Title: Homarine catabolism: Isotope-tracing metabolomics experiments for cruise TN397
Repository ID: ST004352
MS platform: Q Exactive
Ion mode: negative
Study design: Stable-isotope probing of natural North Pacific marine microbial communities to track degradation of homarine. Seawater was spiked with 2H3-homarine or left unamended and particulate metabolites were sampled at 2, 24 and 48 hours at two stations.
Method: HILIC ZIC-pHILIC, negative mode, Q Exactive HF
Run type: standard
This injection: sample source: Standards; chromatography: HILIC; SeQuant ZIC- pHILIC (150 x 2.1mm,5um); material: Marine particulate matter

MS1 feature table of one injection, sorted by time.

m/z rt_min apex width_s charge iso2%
98.035 2.02 1.7e5 12 - -
174.067 2.02 1.7e5 6 - -
184.062 2.02 1.6e5 35 - -
191.093 2.02 1.5e5 9 - -
84.044 2.02 1.4e5 12 - -
151.062 2.02 1.4e5 17 - -
61.036 2.02 1.3e5 18 - -
120.019 2.02 1.3e5 24 - -
140.046 2.02 1.1e5 14 - -
164.046 2.02 9.4e4 21 - -
201.089 2.02 9.4e4 30 - -
237.090 2.02 8.2e4 19 - -
115.050 2.02 7.9e4 20 - -
88.003 2.02 7.9e4 30 - -
99.055 2.02 7.0e4 6 - -
152.035 2.02 4.6e4 7 - -
133.040 2.03 2.0e5 17 - -
200.094 2.03 1.9e5 14 - -
158.047 2.03 1.9e5 30 - -
188.094 2.03 1.8e5 19 - -
205.160 2.03 1.7e5 44 - -
185.083 2.03 1.5e5 28 - -
204.089 2.03 1.3e5 24 - -
218.105 2.03 1.1e5 11 - -
243.100 2.03 1.0e5 11 - -
149.082 2.03 9.7e4 21 - -
147.030 2.03 9.1e4 25 - -
191.071 2.05 2.6e5 7 - -
213.074 2.05 1.2e5 11 - -
138.019 2.06 1.7e5 39 - -
188.057 2.06 1.1e5 40 - -
178.062 2.06 8.1e4 22 - -
257.116 2.06 6.7e4 12 - -
87.019 2.08 5.9e4 6 - -
171.012 2.11 2.1e5 5 - -
95.975 2.11 6.5e4 11 - -
227.105 2.11 6.5e4 7 - -
92.049 2.12 8.8e4 6 - -
201.077 2.14 5.2e5 6 - -
193.087 2.14 5.6e4 8 - -
